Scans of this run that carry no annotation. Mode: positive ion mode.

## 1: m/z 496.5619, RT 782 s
strong (>30%): 184.074
medium (5-30%): 313.273 478.328 258.110 479.330 185.077 401.192
weak (<5%): 314.275 199.036 240.098

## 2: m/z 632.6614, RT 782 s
strong (>30%): 250.126 278.121
medium (5-30%): 442.204 354.187 251.130 596.339 614.349 460.213 424.191 615.349 222.096 578.327 372.198 496.341 597.339 560.318 382.184 436.229 461.218 249.116 279.126 402.208 579.329 454.240 443.206 495.471 352.172 398.215

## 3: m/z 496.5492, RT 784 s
strong (>30%): 184.073
medium (5-30%): 478.329 313.274 258.110 185.077 479.331 401.193
weak (<5%): 314.276 419.251 186.079

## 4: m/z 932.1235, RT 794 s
strong (>30%): 913.581 914.585 895.571 201.164 439.283 193.159 817.486 457.293 896.574
medium (5-30%): 915.588 217.123 799.476 173.132 421.273 343.189 199.148 215.180 877.559 187.148 241.195 835.499 213.164 189.164 175.148 818.492 243.210 353.211 225.112

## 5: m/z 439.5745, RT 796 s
strong (>30%): 197.133 249.163 421.272 353.211 237.163 209.133 239.179 211.148 199.148 185.133 187.148 223.148 171.117 225.163 235.148 183.118 195.117 213.165 293.226 173.132 214.170 207.102 221.132 265.194 189.163 169.101 201.164 207.118

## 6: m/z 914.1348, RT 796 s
strong (>30%): 895.571 439.282 896.574 457.294 343.190 193.158 455.278 421.273 325.179 315.195 877.561 201.164 215.179 187.149 241.196
medium (5-30%): 191.144 199.148 211.148 817.488 213.164 897.576 440.284 231.173 799.473 287.163 361.201 253.193 239.179

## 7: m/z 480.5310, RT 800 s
strong (>30%): 339.290
medium (5-30%): 340.294 308.294 265.252 216.062
weak (<5%): 309.297

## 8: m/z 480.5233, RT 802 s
strong (>30%): 339.289
medium (5-30%): 340.292 308.294 309.299
weak (<5%): 265.252

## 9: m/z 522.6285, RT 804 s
strong (>30%): 184.074
medium (5-30%): 504.344 339.288 258.110 185.077
weak (<5%): 505.347 445.269 340.292

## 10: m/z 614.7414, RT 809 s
strong (>30%): 250.126 596.339 460.214
medium (5-30%): 597.343 268.136 442.203 251.129 278.121 578.328 461.217 598.342 296.131 266.121 579.331 443.205 560.319 252.123 462.216 279.123 424.194
weak (<5%): 414.209 222.131 269.139 372.198 430.201 384.197 354.190 373.200

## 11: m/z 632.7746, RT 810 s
strong (>30%): 250.127 596.340 460.214
medium (5-30%): 614.350 442.204 597.343 268.137 278.121 251.130 461.217 615.353 578.328 266.121 443.207 598.343
weak (<5%): 579.331 296.131 372.198 269.140 414.208 560.317 252.123 279.124 354.188 462.214 616.353 384.198 396.198

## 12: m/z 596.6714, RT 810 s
strong (>30%): 460.214 250.125 578.328 278.120
medium (5-30%): 461.217 442.203 579.330 268.135 251.131 339.287 266.118 293.187 283.206 402.206 560.309 335.165 384.195 432.216 561.331

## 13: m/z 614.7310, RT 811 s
strong (>30%): 250.126 596.339 460.214 597.342
medium (5-30%): 268.136 278.120 442.203 578.328 461.216 251.129 598.339 296.131 443.207 266.120 579.331
weak (<5%): 372.198 560.317 252.123 269.139 279.124 414.208 462.214 430.203 384.199 354.188 267.128 165.127 370.183

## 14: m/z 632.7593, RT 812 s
strong (>30%): 250.126 596.340 460.214
medium (5-30%): 614.350 268.137 442.203 278.121 597.343 251.129 578.328 615.353 461.217 443.207 266.121 372.198 579.332 598.342
weak (<5%): 560.318 296.132 252.123 414.208 354.187 269.139 267.127 430.204 616.351 279.124 396.199

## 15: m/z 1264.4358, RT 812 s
strong (>30%): 614.351 596.339 615.353
medium (5-30%): 597.343 616.352 460.213 598.342
weak (<5%): 250.126 578.328 617.352 461.216

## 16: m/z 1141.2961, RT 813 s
strong (>30%): 614.350 596.338 615.353
medium (5-30%): 597.342 616.353 460.212 598.343 632.360
weak (<5%): 250.127 578.328 617.354 461.217 560.317 599.341 579.331 278.120

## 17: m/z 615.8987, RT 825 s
strong (>30%): 250.126 444.218
medium (5-30%): 426.209 251.130 462.228 427.212 596.338 222.094 597.340 598.351 276.140 408.198 544.323 614.349 398.211 372.196 445.222 442.203 562.333 566.316 460.216 580.343 354.187 599.356 278.120 268.136 579.330 461.216

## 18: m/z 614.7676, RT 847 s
strong (>30%): 596.339 250.126 578.328 597.342
medium (5-30%): 372.197 579.332 278.122 560.318 354.186 460.212 266.120 442.203 267.126 251.129 598.341 430.202 542.312 402.207 189.129 400.193 431.209 561.321 268.137 207.137 293.189 296.133 147.117 384.198

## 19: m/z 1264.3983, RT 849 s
strong (>30%): 596.339 614.350 597.343
medium (5-30%): 615.351 598.343 578.327 616.350
weak (<5%): 250.125 400.193 430.201 579.331 580.334 560.317

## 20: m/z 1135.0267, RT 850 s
strong (>30%): 596.339 614.350 597.342
medium (5-30%): 615.353 578.327 616.351 598.340 579.334 250.127
weak (<5%): 599.342 402.207 561.322 636.531 430.200 354.185 495.475 560.316 460.212

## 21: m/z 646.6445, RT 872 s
strong (>30%): 610.353 250.126 592.344 611.357 386.212 593.348
medium (5-30%): 278.120 251.129 574.334 368.205 474.232 266.121 384.200 612.354 594.344 268.136 414.206 456.219 432.216 444.219 189.127 416.222 296.131 628.365 248.109 417.228 267.125 387.219

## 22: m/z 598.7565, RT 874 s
strong (>30%): 250.126 444.219 580.343
medium (5-30%): 426.208 268.137 445.221 581.346 372.203 278.122 562.332 251.130 267.127 296.131 358.185 398.216 427.214 582.352 544.321 266.120 252.120 295.207 177.092 446.222 296.209 485.284 563.340 165.128

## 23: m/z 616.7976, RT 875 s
strong (>30%): 250.126 444.220 598.355 426.209 445.222
medium (5-30%): 599.357 268.136 580.343 278.121 251.129 266.121 562.333 581.348 372.199 427.211 446.220 600.358 296.132 358.182 320.131 544.324
weak (<5%): 269.139 398.215 267.127 408.196 428.216 354.187 545.326

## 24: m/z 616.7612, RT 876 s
strong (>30%): 444.219 250.126 598.355 426.209 445.222 599.358
medium (5-30%): 268.137 580.344 278.121 251.129 581.347 266.121 427.212 372.199 600.358 562.334 398.213 446.222 296.131 320.132 252.123 408.198 358.183 267.127
weak (<5%): 279.124 544.323 269.139 354.188

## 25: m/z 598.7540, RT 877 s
strong (>30%): 444.218 250.126 426.208 580.344
medium (5-30%): 445.225 268.136 296.130 562.333 278.121 358.182 581.346 427.211 266.120 372.195 582.347 251.128 563.335 252.122 544.322 269.140 304.136 191.144 165.128 398.215 267.128 400.197 446.227

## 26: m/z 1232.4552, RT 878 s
strong (>30%): 598.354 599.358
medium (5-30%): 580.343 444.218 600.356 445.223 581.349
weak (<5%): 562.332 601.362 616.363 582.346 462.227 638.349 320.160 250.128

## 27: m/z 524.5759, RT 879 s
strong (>30%): 184.074
medium (5-30%): 506.357 258.110 341.304 507.355 185.079
weak (<5%): 454.922

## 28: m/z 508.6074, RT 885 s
strong (>30%): 367.320
medium (5-30%): 368.322 336.324 429.318 339.288
weak (<5%): 181.159

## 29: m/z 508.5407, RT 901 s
strong (>30%): 367.319 368.323
medium (5-30%): 336.325 369.327 339.290
weak (<5%): 216.061

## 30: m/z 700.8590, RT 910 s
strong (>30%): 559.507 560.510
medium (5-30%): 561.511 558.522 306.277 540.511 279.269 395.255 285.255
weak (<5%): 541.511 304.299 688.526

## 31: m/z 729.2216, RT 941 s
strong (>30%): 588.532 589.536 586.518 570.523 285.258
medium (5-30%): 571.527 587.520 302.283 364.320 590.541 568.506 286.262 569.510 362.301 207.212 304.300 550.495 365.326 551.501 559.510 363.309 572.533 303.287
weak (<5%): 547.506 709.528 711.548 553.516 560.509

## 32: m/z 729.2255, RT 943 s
strong (>30%): 588.532 570.522 589.537 285.257 586.518
medium (5-30%): 568.506 364.319 587.521 571.524 302.283 590.542 569.507 207.211 550.497 362.301 304.299 551.500 363.309 559.506 711.540 572.534
weak (<5%): 365.325 286.261 292.262 220.213 259.241 591.544 573.534

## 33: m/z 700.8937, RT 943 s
strong (>30%): 559.506 560.510
medium (5-30%): 558.521 306.278 540.515 561.515 542.521 334.310 304.299 570.523 586.517
weak (<5%): 279.271 395.256

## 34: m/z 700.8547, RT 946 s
strong (>30%): 559.507 560.511
medium (5-30%): 558.521 306.277 279.268 540.511 561.511 395.254 541.515 304.299 335.317 334.310
weak (<5%): 337.269

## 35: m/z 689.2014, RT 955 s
strong (>30%): 547.506 548.510
medium (5-30%): 549.514 306.278 357.201 687.475
weak (<5%): 359.243 313.272 383.253 263.239 550.515 358.201 405.212 239.235 384.259 360.245 388.208 240.131

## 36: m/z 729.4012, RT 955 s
strong (>30%): 588.533 570.522 589.536
medium (5-30%): 586.517 285.257 571.525 587.520 302.285 364.320 568.505 590.541 207.211 572.532 304.299 362.306
weak (<5%): 547.503 559.503 303.286 365.323 552.507 286.263 569.512 550.496 266.247 711.536 591.550 287.271 344.291

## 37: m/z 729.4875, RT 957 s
strong (>30%): 588.533 589.536 570.522
medium (5-30%): 285.257 586.515 364.320 571.525 302.282 587.519 590.541 568.507 362.304 286.261 550.497 207.211 569.510
weak (<5%): 552.513 559.505 711.541 688.533 303.288 572.534 365.323 551.500 292.263 591.550 304.298 363.309

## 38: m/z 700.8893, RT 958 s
strong (>30%): 559.506 560.510
medium (5-30%): 558.519 561.513 306.277 547.503 540.509 541.513 279.269
weak (<5%): 533.488 304.297 548.509

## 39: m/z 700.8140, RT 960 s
strong (>30%): 559.505 560.511
medium (5-30%): 558.523 561.517 279.268 306.276 540.513 321.279 395.255
weak (<5%): 542.524 541.517 438.296 304.300

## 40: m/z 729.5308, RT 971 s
strong (>30%): 588.533 589.536 570.522
medium (5-30%): 285.258 571.524 586.518 364.320 302.283 568.508 590.541 362.305 286.264 207.211 587.524 304.300 552.510 550.497
weak (<5%): 365.323 559.507 303.288 711.542 569.510 572.532 379.276 278.246 712.548 266.249 668.499

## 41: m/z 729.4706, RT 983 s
strong (>30%): 588.534 570.522 589.536
medium (5-30%): 285.257 586.518 571.525 304.298 364.319 302.284 590.540 568.507 587.523 362.304 559.508 552.515
weak (<5%): 207.212 572.530 305.303 660.534 569.511 553.517 362.338 287.277 560.511 711.540 668.497 286.263 591.547

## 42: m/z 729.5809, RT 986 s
strong (>30%): 588.534 570.522 589.536
medium (5-30%): 586.519 364.320 285.257 571.527 304.298 302.284 590.541 362.305 552.512 568.505 587.523 286.262 303.287 569.507 365.323
weak (<5%): 559.504 362.245 572.530 266.249 344.296 550.498 711.541 287.271 337.275 363.308

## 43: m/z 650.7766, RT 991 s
strong (>30%): 509.492 510.495
medium (5-30%): 268.263 511.498 383.258 299.256

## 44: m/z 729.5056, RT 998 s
strong (>30%): 588.533 589.537 570.523
medium (5-30%): 586.517 571.526 285.258 364.319 302.284 552.512 587.521 304.299 362.303 568.506 559.505 590.540 303.284 286.272 363.310 591.551 266.246 207.212 572.528
weak (<5%): 553.516 292.262 525.523 711.537 668.492 636.528

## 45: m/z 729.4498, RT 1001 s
strong (>30%): 588.533 570.523 589.536
medium (5-30%): 586.518 285.256 302.284 568.505 364.319 571.525 590.542 362.304 304.298 587.522 569.509 207.212 552.511 559.504 286.261 553.518 344.295
weak (<5%): 550.498 572.531 711.542 292.264 266.248 712.543 668.497 365.322

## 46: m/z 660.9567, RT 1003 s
strong (>30%): 617.489 521.491 395.256 279.268
medium (5-30%): 405.214 618.491 407.208 522.491 261.256 281.282 297.279 263.273 280.272 406.216 396.256 173.021 619.501 383.254 523.497 299.302 235.242 221.228 207.210 253.253
weak (<5%): 658.513 615.463

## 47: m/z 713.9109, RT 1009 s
strong (>30%): 572.538 554.528 573.540
medium (5-30%): 574.554 576.531 348.326 574.518 304.300 555.531 302.284 558.522 575.558 556.540 285.257 572.499 350.304 650.511 556.514 577.541 207.212 575.523 557.549
weak (<5%): 286.261 688.527 349.328 270.279 348.290 292.259

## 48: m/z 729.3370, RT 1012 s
strong (>30%): 588.533 589.537 570.523 586.518
medium (5-30%): 587.518 285.257 568.505 362.304 571.526 302.283 364.319 304.300 590.542 569.510 552.509 650.512 266.248 572.532 303.288 365.319 550.498 559.504 207.210
weak (<5%): 712.552 344.293 292.265 586.555 308.257

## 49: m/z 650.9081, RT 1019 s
strong (>30%): 509.491 510.494
medium (5-30%): 511.497 268.263
weak (<5%): 383.254 211.242 225.223

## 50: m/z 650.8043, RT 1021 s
strong (>30%): 509.492 510.495
medium (5-30%): 268.262 511.498
weak (<5%): 383.253

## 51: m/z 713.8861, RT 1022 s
strong (>30%): 572.538 554.527 573.540
medium (5-30%): 574.551 348.324 576.533 304.300 302.283 555.531 574.519 556.542 285.258 575.555 558.520 509.494 350.303 577.536 349.328 575.523 207.209 510.495 695.546 303.289 556.509
weak (<5%): 351.307 557.511 286.260 586.515

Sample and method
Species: Sorangium cellulosum
Mass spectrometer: maXis 4G
Medium: A medium
Strain: So ceGT47
Method: auto-MS2
Extract: culture extract
Study: Sorangium cellulosum So ce38 and So ceGT47, various media, auto-MS2 and SPL-MS2
